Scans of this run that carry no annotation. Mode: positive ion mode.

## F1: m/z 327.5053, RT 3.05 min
(199.034) 1000; (267.202) 705; (308.120) 609; (230.949) 596; (229.994) 405; (132.123) 318; (270.119) 298; (279.991) 277; (169.136) 274; (229.016) 272
(309.017) 257; (246.100) 228; (191.053) 216; (295.041) 210; (283.156) 194; (291.157) 177; (232.022) 174; (309.235) 162; (251.961) 157; (282.115) 136
(266.085) 135; (131.098) 123; (186.991) 114; (119.116) 110; (314.821) 109; (270.278) 102; (232.990) 99; (158.959) 95

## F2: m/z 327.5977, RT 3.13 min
(267.019) 1000; (285.065) 626; (169.019) 607; (231.021) 367; (198.974) 357; (283.049) 317; (267.147) 200; (231.173) 186; (236.991) 160; (289.991) 137
(213.029) 129; (232.132) 128; (229.229) 119; (312.771) 116; (298.959) 115; (309.990) 113; (307.991) 112; (131.115) 112; (295.088) 110; (133.071) 102
(191.021) 88; (309.114) 88; (295.931) 83; (151.084) 81; (244.130) 77; (254.959) 76; (229.980) 72; (284.209) 63

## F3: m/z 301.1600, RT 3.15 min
(283.047) 1000; (169.016) 646; (284.081) 223; (258.053) 124; (207.074) 109; (222.022) 106; (169.949) 87; (257.042) 73; (137.178) 59; (240.147) 58
(275.959) 56; (207.990) 54; (210.960) 46; (285.959) 44; (280.905) 44; (255.209) 42; (185.022) 41; (278.709) 40; (281.213) 40; (171.022) 40
(186.959) 40; (256.053) 39; (282.053) 37; (145.115) 34; (190.928) 33; (231.128) 32; (111.079) 31

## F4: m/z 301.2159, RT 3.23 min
(283.101) 1000; (169.016) 134; (284.208) 116; (283.933) 59; (123.097) 53; (243.959) 53; (281.036) 46; (259.054) 41; (188.959) 39; (278.803) 35
(232.178) 34

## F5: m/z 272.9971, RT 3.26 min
(203.077) 1000; (231.020) 604; (177.074) 560; (245.120) 559; (255.160) 550; (253.115) 371; (240.056) 364; (227.089) 359; (172.064) 356; (173.066) 332
(183.115) 308; (220.986) 295; (189.095) 268; (198.991) 268; (108.919) 264; (254.947) 255; (239.741) 252; (217.107) 237; (195.116) 228; (221.184) 223
(253.991) 221; (123.122) 215; (179.084) 193; (210.920) 184; (244.129) 173; (256.085) 170; (157.086) 160; (236.209) 155

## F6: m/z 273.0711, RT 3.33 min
(202.987) 1000; (177.042) 986; (140.117) 876; (255.111) 847; (254.091) 603; (221.058) 519; (229.169) 494; (123.100) 371; (227.107) 343; (210.866) 324
(222.017) 271; (127.022) 249; (214.803) 203; (223.178) 201; (231.025) 195; (203.076) 177; (213.062) 168; (197.991) 167; (253.118) 158; (256.152) 156
(235.115) 147; (213.212) 144; (255.896) 136; (209.178) 121; (189.001) 116; (185.147) 110; (245.178) 84; (219.147) 84

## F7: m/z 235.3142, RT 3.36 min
(159.064) 1000; (202.991) 948; (191.062) 931; (176.073) 923; (207.131) 918; (189.179) 746; (217.163) 718; (184.993) 615; (153.022) 590; (175.101) 529
(105.061) 436; (138.954) 428; (147.141) 364; (137.022) 337; (167.084) 327; (214.866) 318; (131.143) 302; (157.050) 293; (216.054) 285; (202.053) 262
(192.990) 260; (117.053) 205; (130.962) 205; (185.181) 186; (205.147) 181; (135.022) 177; (188.946) 166; (119.019) 162

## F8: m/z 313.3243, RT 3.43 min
(169.046) 1000; (170.037) 260; (294.104) 226; (297.176) 223; (172.208) 158; (226.272) 157; (258.959) 156; (227.085) 154; (268.213) 150; (109.132) 149
(151.069) 144; (163.022) 124; (228.241) 122; (295.306) 114; (203.991) 113; (267.959) 96; (243.209) 93; (115.053) 90; (276.051) 89; (174.022) 82
(267.045) 82; (213.178) 81; (214.022) 81; (285.133) 79; (145.028) 79; (287.210) 78; (178.990) 73; (296.023) 67

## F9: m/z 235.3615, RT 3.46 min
(203.016) 1000; (175.079) 282; (157.166) 241; (189.073) 240; (159.128) 238; (189.975) 197; (185.036) 153; (202.088) 124; (191.044) 122; (165.022) 116
(150.990) 113; (131.060) 102; (138.979) 94; (146.991) 80; (149.115) 79; (128.990) 78; (162.115) 74; (179.149) 74; (185.221) 73; (216.962) 71
(216.053) 67; (217.186) 65; (121.052) 64; (144.053) 63; (188.844) 63; (201.897) 61; (153.022) 59; (205.084) 51

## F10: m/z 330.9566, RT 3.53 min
(313.060) 1000; (314.142) 209; (169.053) 186; (199.100) 77; (267.114) 66; (311.996) 53; (285.149) 47

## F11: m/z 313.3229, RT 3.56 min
(169.028) 1000; (267.169) 174; (224.840) 157; (296.022) 137; (187.053) 134; (285.030) 133; (135.056) 126; (163.990) 117; (239.141) 113; (146.021) 112
(269.030) 102; (195.050) 100; (152.986) 94; (257.116) 90; (255.053) 90; (271.053) 89; (163.022) 87; (297.053) 77; (172.108) 72; (229.241) 70
(293.985) 70; (170.053) 68; (137.142) 66; (265.772) 65; (279.022) 62; (101.080) 61; (181.085) 56; (286.178) 53

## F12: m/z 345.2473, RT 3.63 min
(313.059) 1000; (314.076) 185; (169.056) 159; (327.099) 91

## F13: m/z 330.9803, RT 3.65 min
(313.071) 1000; (169.071) 169; (314.123) 103; (285.113) 77

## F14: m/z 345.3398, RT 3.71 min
(313.081) 1000; (169.034) 174; (314.090) 170; (327.072) 72

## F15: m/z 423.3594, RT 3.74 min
(406.046) 1000; (404.015) 982; (376.070) 813; (405.073) 730; (407.107) 660; (379.156) 585; (362.157) 515; (365.275) 398; (229.039) 373; (377.086) 332
(392.096) 327; (290.077) 284; (309.998) 276; (273.115) 259; (363.147) 257; (147.022) 248; (391.113) 248; (375.098) 244; (420.906) 240; (351.866) 229
(387.116) 226; (317.897) 215; (372.209) 214; (154.897) 212; (293.119) 206; (282.772) 206; (396.155) 206; (394.928) 191

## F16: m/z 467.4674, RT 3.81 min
(423.236) 1000; (449.132) 976; (379.148) 805; (448.162) 775; (335.200) 631; (447.922) 573; (424.170) 568; (334.116) 486; (450.092) 461; (403.051) 446
(465.491) 417; (332.092) 413; (450.993) 362; (345.147) 358; (449.302) 357; (437.126) 336; (343.067) 334; (436.205) 331; (405.130) 310; (317.209) 295
(434.146) 291; (448.341) 291; (445.491) 285; (406.146) 284; (202.053) 270; (361.259) 268; (409.984) 264; (443.341) 264

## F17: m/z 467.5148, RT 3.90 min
(423.200) 1000; (449.140) 987; (448.100) 625; (451.024) 425; (450.123) 407; (459.022) 337; (335.015) 309; (432.866) 302; (317.097) 297; (334.070) 286
(379.134) 283; (437.160) 276; (198.179) 271; (275.925) 256; (298.023) 254; (363.003) 246; (430.135) 229; (301.928) 220; (333.106) 219; (436.180) 218
(281.147) 216; (217.053) 214; (381.772) 214; (405.127) 196; (435.150) 191; (355.273) 182; (161.053) 172; (294.178) 168

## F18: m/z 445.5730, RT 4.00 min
(133.073) 1000; (428.205) 955; (426.179) 789; (177.059) 706; (401.206) 696; (239.139) 639; (427.244) 604; (429.081) 595; (145.063) 500; (295.123) 402
(171.147) 400; (215.023) 383; (251.061) 367; (195.039) 338; (353.108) 333; (188.969) 310; (357.203) 297; (427.904) 223; (208.064) 219; (416.259) 214
(339.130) 203; (281.084) 202; (401.881) 195; (410.211) 183; (221.113) 180; (383.233) 166; (259.030) 165; (279.001) 161

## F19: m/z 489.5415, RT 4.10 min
(177.083) 1000; (445.223) 998; (295.194) 798; (401.227) 791; (239.134) 708; (188.989) 581; (207.079) 554; (383.131) 503; (251.108) 461; (171.090) 458
(339.131) 410; (283.118) 404; (457.119) 388; (221.052) 321; (145.015) 269; (195.020) 235; (473.151) 222; (214.965) 215; (427.169) 209; (309.106) 197
(470.124) 195; (357.167) 167; (235.071) 167; (471.314) 161; (472.223) 157; (471.995) 146; (266.114) 134; (215.137) 130

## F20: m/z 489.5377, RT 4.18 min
(401.168) 1000; (239.124) 851; (445.166) 778; (295.048) 678; (177.099) 656; (383.174) 543; (189.047) 486; (339.108) 486; (215.064) 466; (470.129) 400
(471.249) 339; (283.089) 313; (259.119) 312; (457.142) 310; (251.132) 279; (473.038) 270; (145.056) 264; (327.003) 262; (221.081) 251; (428.206) 235
(195.027) 230; (472.011) 228; (472.239) 223; (207.018) 216; (402.221) 202; (313.089) 184; (357.071) 174; (458.988) 165

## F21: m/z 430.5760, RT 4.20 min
(415.104) 1000; (413.093) 936; (412.241) 930; (398.257) 690; (411.245) 648; (414.159) 550; (383.949) 479; (386.116) 473; (394.285) 280; (396.081) 275
(367.938) 241; (261.071) 241; (233.117) 225; (310.173) 211; (370.145) 206; (400.094) 204; (297.029) 180; (355.129) 178; (394.020) 177; (309.999) 172
(402.123) 170; (239.854) 169; (230.240) 168; (220.116) 154; (207.137) 154; (224.022) 152; (399.053) 149; (247.022) 141

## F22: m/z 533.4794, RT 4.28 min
(489.273) 1000; (177.048) 796; (445.249) 782; (283.066) 537; (383.199) 532; (215.050) 514; (239.122) 437; (515.227) 395; (295.089) 330; (189.045) 288
(401.143) 265; (339.105) 246; (264.883) 241; (276.996) 206; (251.076) 186; (195.068) 185; (258.991) 181; (516.104) 181; (327.225) 169; (427.199) 158
(221.190) 150; (340.009) 136; (175.076) 133; (278.113) 120; (219.119) 114; (240.132) 111; (233.137) 104; (289.053) 93

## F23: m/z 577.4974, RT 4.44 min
(283.167) 1000; (533.203) 935; (239.087) 804; (489.298) 747; (327.110) 744; (177.030) 530; (383.161) 510; (232.979) 464; (559.175) 435; (445.117) 421
(215.068) 415; (534.229) 405; (426.464) 396; (295.211) 379; (427.212) 352; (401.193) 311; (220.991) 310; (563.928) 305; (339.227) 304; (532.844) 276
(463.428) 268; (560.135) 246; (280.053) 241; (561.082) 228; (545.131) 219; (445.291) 203; (187.080) 203; (542.129) 201

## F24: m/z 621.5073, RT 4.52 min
(533.202) 1000; (283.153) 583; (577.084) 385; (215.024) 343; (489.301) 302; (357.112) 250; (339.058) 249; (177.025) 235; (239.077) 228; (294.853) 187
(471.237) 183; (221.027) 177; (603.204) 170; (345.210) 167; (534.248) 161; (195.140) 152; (480.248) 146; (460.134) 142; (251.067) 136; (268.965) 133
(309.110) 127; (578.127) 126; (604.147) 124; (427.206) 124; (177.916) 121; (577.362) 110; (310.047) 108; (523.959) 106

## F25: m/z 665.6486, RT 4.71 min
(608.346) 1000; (577.151) 636; (515.190) 553; (221.096) 441; (621.251) 381; (646.093) 375; (647.792) 372; (427.165) 363; (559.328) 351; (647.248) 351
(283.199) 323; (649.127) 287; (553.536) 262; (327.037) 253; (215.031) 247; (619.013) 241; (309.039) 232; (529.995) 209; (609.348) 208; (489.199) 208
(632.203) 204; (646.244) 202; (239.077) 201; (430.186) 196; (471.153) 195; (607.218) 192; (508.959) 190; (442.522) 187

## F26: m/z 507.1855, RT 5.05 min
(265.022) 1000; (489.165) 283; (266.021) 132; (491.144) 49; (490.190) 47; (488.189) 43; (446.265) 33; (465.866) 31; (465.174) 31

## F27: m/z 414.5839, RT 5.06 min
(396.257) 1000; (145.006) 343; (251.055) 337; (183.070) 303; (399.166) 301; (397.177) 296; (133.086) 252; (237.147) 216; (209.064) 213; (395.124) 203
(343.317) 199; (398.296) 199; (207.115) 198; (155.084) 189; (376.148) 164; (249.080) 162; (176.084) 160; (252.272) 159; (157.089) 158; (206.143) 157
(126.125) 154; (281.928) 149; (156.021) 137; (250.147) 130; (223.133) 129; (315.022) 128; (180.098) 126; (179.147) 125

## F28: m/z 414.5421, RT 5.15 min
(412.292) 1000; (410.261) 243; (396.299) 235; (398.283) 158; (343.257) 156; (399.300) 107; (397.330) 92; (395.209) 61; (313.137) 59; (411.261) 57
(253.211) 46; (394.243) 44; (211.118) 35; (126.130) 33; (159.042) 31

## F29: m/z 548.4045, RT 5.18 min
(533.238) 1000; (530.196) 321; (531.195) 254; (529.153) 212; (532.168) 110; (513.150) 97; (292.143) 72; (517.183) 71; (516.135) 70; (307.099) 68
(293.123) 58; (308.068) 52; (339.143) 52; (294.054) 51; (486.153) 51; (485.149) 47; (327.195) 44; (500.176) 43; (291.140) 42; (310.021) 42
(511.095) 41; (529.405) 39; (517.759) 39; (507.120) 39; (419.049) 38; (512.106) 38; (309.087) 37; (489.027) 36

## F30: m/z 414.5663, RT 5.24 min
(396.252) 1000; (343.212) 253; (398.238) 187; (159.010) 166; (399.223) 164; (211.092) 103; (344.246) 101; (356.114) 97; (398.434) 95; (209.111) 95
(394.305) 94; (140.993) 93; (146.997) 90; (196.865) 83; (366.209) 83; (397.319) 82; (126.054) 74; (131.003) 68; (371.179) 67; (371.992) 65
(220.147) 64; (249.241) 63; (245.147) 62; (225.115) 61; (213.178) 59; (171.147) 58; (123.085) 55; (342.185) 55

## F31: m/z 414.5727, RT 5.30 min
(396.246) 1000; (343.242) 647; (397.268) 257; (211.120) 239; (412.223) 237; (399.250) 229; (398.253) 175; (395.122) 170; (397.961) 143; (150.107) 124
(378.178) 110; (315.029) 105; (370.296) 97; (239.169) 96; (207.209) 94; (173.116) 93; (161.003) 89; (390.272) 83; (237.960) 82; (382.147) 81
(265.116) 80; (342.106) 80; (302.866) 78; (143.084) 74; (145.101) 70; (371.400) 70; (368.025) 69; (166.209) 67

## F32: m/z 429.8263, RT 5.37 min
(412.290) 1000; (410.262) 562; (413.293) 325; (411.233) 210; (394.276) 72; (303.119) 65; (398.304) 57; (400.304) 53; (392.244) 50; (340.227) 39
(382.117) 32; (393.260) 31

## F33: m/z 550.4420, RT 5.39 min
(533.228) 1000; (532.201) 713; (514.227) 459; (531.207) 270; (515.192) 254; (276.094) 240; (534.215) 203; (437.196) 168; (294.079) 144; (513.824) 135
(513.607) 113; (295.092) 104; (532.622) 101; (513.221) 95; (530.205) 93; (274.097) 74; (542.202) 65; (438.998) 63; (278.057) 57; (419.257) 53
(438.218) 53; (277.051) 49; (515.972) 46; (369.024) 45; (497.327) 44; (272.109) 43; (292.051) 41; (496.050) 38

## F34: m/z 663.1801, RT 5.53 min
(342.998) 1000; (341.016) 425; (342.004) 243; (344.001) 216; (607.351) 78; (644.028) 71; (551.250) 54; (646.432) 39; (645.201) 38; (643.074) 31

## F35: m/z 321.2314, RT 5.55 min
(301.036) 1000; (302.025) 216; (261.059) 202; (304.009) 105; (263.042) 84; (272.058) 64; (273.075) 59; (303.027) 36

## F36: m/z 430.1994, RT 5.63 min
(412.284) 1000; (413.240) 393; (410.280) 366; (411.179) 340; (428.303) 233; (394.270) 154; (342.102) 102; (400.323) 102; (260.218) 96; (286.155) 90
(397.225) 80; (400.089) 67; (414.311) 67; (209.145) 65; (183.132) 57; (239.223) 56; (396.272) 55; (354.294) 55; (169.133) 55; (193.190) 53
(321.027) 52; (376.261) 52; (396.048) 52; (384.308) 51; (394.935) 50; (355.820) 50; (223.026) 48; (399.328) 47

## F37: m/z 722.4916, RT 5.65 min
(576.315) 1000; (704.397) 699; (414.329) 566; (378.308) 549; (577.333) 406; (705.396) 299; (379.315) 164; (415.363) 149; (396.249) 143; (720.444) 84
(703.177) 82; (706.441) 75; (702.334) 73; (397.331) 60; (380.373) 51; (540.361) 50; (578.180) 45; (398.405) 42; (578.404) 41; (575.380) 37
(660.107) 36; (419.459) 30

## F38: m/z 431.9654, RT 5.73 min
(430.308) 1000; (412.223) 763; (251.125) 628; (414.253) 547; (400.268) 249; (126.129) 240; (253.106) 231; (209.184) 217; (269.135) 196; (211.188) 166
(402.220) 159; (185.076) 147; (415.221) 133; (223.086) 128; (225.191) 121; (413.165) 121; (166.987) 118; (255.084) 114; (157.095) 114; (396.183) 100
(403.237) 98; (183.048) 93; (194.998) 87; (396.338) 86; (286.149) 85; (169.050) 78; (373.273) 77; (384.202) 76

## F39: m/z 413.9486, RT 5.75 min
(162.090) 1000; (412.268) 917; (394.253) 847; (396.280) 677; (148.109) 632; (166.094) 501; (395.141) 388; (397.154) 315; (182.103) 210; (163.156) 209
(167.164) 170; (395.307) 156; (398.210) 148; (313.987) 128; (146.965) 124; (343.247) 104; (150.114) 103; (169.090) 102; (187.088) 101; (367.006) 100
(183.083) 99; (385.175) 99; (301.112) 99; (194.100) 98; (369.076) 97; (149.059) 96; (378.122) 94; (145.169) 93

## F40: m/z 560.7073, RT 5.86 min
(398.332) 1000; (399.314) 306; (380.325) 105; (400.263) 52; (381.293) 32

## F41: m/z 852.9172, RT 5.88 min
(706.427) 1000; (707.382) 504; (398.315) 262; (708.393) 138; (399.304) 59; (560.341) 39

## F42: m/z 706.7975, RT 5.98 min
(560.347) 1000; (398.316) 515; (561.319) 445; (399.380) 147; (380.321) 101; (562.278) 62

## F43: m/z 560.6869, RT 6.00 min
(398.321) 1000; (291.121) 253; (380.313) 193; (399.280) 173; (292.066) 112; (381.241) 61; (543.192) 58; (400.376) 56; (293.102) 46; (253.302) 46
(322.072) 42; (542.403) 41; (544.246) 39; (542.090) 39; (433.928) 33; (427.961) 31

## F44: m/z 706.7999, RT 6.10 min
(560.354) 1000; (398.332) 421; (561.299) 330; (399.363) 148; (380.312) 69; (688.340) 38; (562.266) 31

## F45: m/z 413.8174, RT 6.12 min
(396.306) 1000; (397.272) 382; (412.276) 233; (394.392) 230; (164.157) 96; (395.389) 85; (145.095) 74; (209.147) 62; (382.330) 53; (126.103) 53
(256.204) 46; (211.105) 45; (143.120) 43; (269.109) 40; (152.082) 39; (165.972) 39; (157.073) 36; (155.031) 34; (183.085) 32; (150.145) 32
(271.173) 32; (250.163) 32; (383.288) 32; (181.058) 31; (195.011) 31; (204.187) 31; (386.159) 31; (358.152) 31

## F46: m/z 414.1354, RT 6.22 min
(396.267) 1000; (394.293) 228; (382.359) 191; (251.191) 166; (397.261) 153; (395.276) 136; (182.105) 113; (412.273) 106; (209.158) 97; (383.311) 70
(183.120) 59; (232.260) 51; (210.242) 43; (398.295) 40; (269.109) 38; (384.247) 37; (171.114) 36; (342.232) 34; (395.959) 34; (164.997) 32
(314.077) 32; (164.046) 32; (168.986) 32; (239.022) 31

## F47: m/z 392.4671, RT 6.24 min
(157.144) 1000; (253.162) 878; (122.098) 683; (145.070) 491; (211.205) 401; (375.218) 371; (374.139) 357; (159.125) 323; (271.219) 302; (171.088) 256
(158.141) 250; (373.198) 240; (147.117) 226; (183.152) 205; (357.190) 176; (175.115) 171; (373.014) 141; (296.959) 139; (155.048) 133; (376.023) 128
(185.096) 125; (254.137) 122; (160.096) 121; (143.087) 113; (162.052) 113; (365.239) 111; (377.149) 108; (249.178) 104

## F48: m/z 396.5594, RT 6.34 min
(325.273) 1000; (380.280) 912; (381.289) 591; (162.073) 371; (157.045) 339; (378.284) 249; (394.315) 241; (150.131) 209; (324.266) 178; (366.193) 166
(326.255) 160; (131.105) 155; (379.323) 155; (197.125) 146; (354.244) 143; (159.094) 131; (171.082) 130; (211.191) 115; (126.153) 108; (253.122) 108
(143.058) 107; (338.205) 99; (147.106) 95; (145.065) 85; (148.121) 85; (133.120) 84; (185.166) 84; (142.063) 81

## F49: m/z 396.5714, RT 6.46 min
(325.231) 1000; (380.272) 839; (378.250) 507; (157.074) 426; (381.296) 359; (148.086) 357; (253.072) 321; (377.125) 250; (366.313) 232; (149.160) 210
(379.186) 203; (133.085) 199; (162.135) 198; (211.094) 197; (145.114) 191; (159.093) 187; (337.214) 184; (163.012) 181; (129.102) 163; (171.036) 155
(365.222) 145; (142.022) 139; (381.928) 132; (324.333) 130; (352.219) 130; (131.079) 129; (326.203) 126; (325.378) 123

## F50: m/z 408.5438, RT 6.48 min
(136.031) 1000; (138.067) 487; (253.120) 372; (390.252) 302; (393.173) 242; (337.178) 236; (157.074) 229; (273.046) 226; (389.182) 225; (197.190) 172
(392.154) 169; (159.188) 162; (378.222) 158; (211.085) 140; (138.983) 135; (171.146) 116; (225.175) 113; (216.092) 111; (214.015) 102; (158.051) 99
(330.272) 94; (394.397) 87; (194.115) 86; (391.222) 86; (391.452) 81; (147.127) 76; (230.103) 75; (271.031) 68

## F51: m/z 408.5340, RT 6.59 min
(368.084) 1000; (136.087) 715; (391.199) 620; (389.210) 518; (157.060) 311; (273.154) 262; (390.133) 262; (258.983) 209; (253.206) 209; (337.230) 207
(380.024) 202; (379.216) 178; (392.061) 176; (138.021) 174; (348.993) 168; (352.933) 162; (366.972) 156; (352.232) 155; (145.029) 133; (233.163) 132
(378.135) 131; (159.163) 126; (390.297) 122; (366.089) 121; (348.163) 116; (175.027) 116; (254.105) 114; (147.145) 113

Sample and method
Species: Fungi
Instrument: amaZon X
Preparation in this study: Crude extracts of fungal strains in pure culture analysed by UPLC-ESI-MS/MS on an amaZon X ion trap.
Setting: root endosphere isolate
Method: UPLC-ESI-MS/MS, amaZon X
Material: crude extract of pure fungal culture
Title: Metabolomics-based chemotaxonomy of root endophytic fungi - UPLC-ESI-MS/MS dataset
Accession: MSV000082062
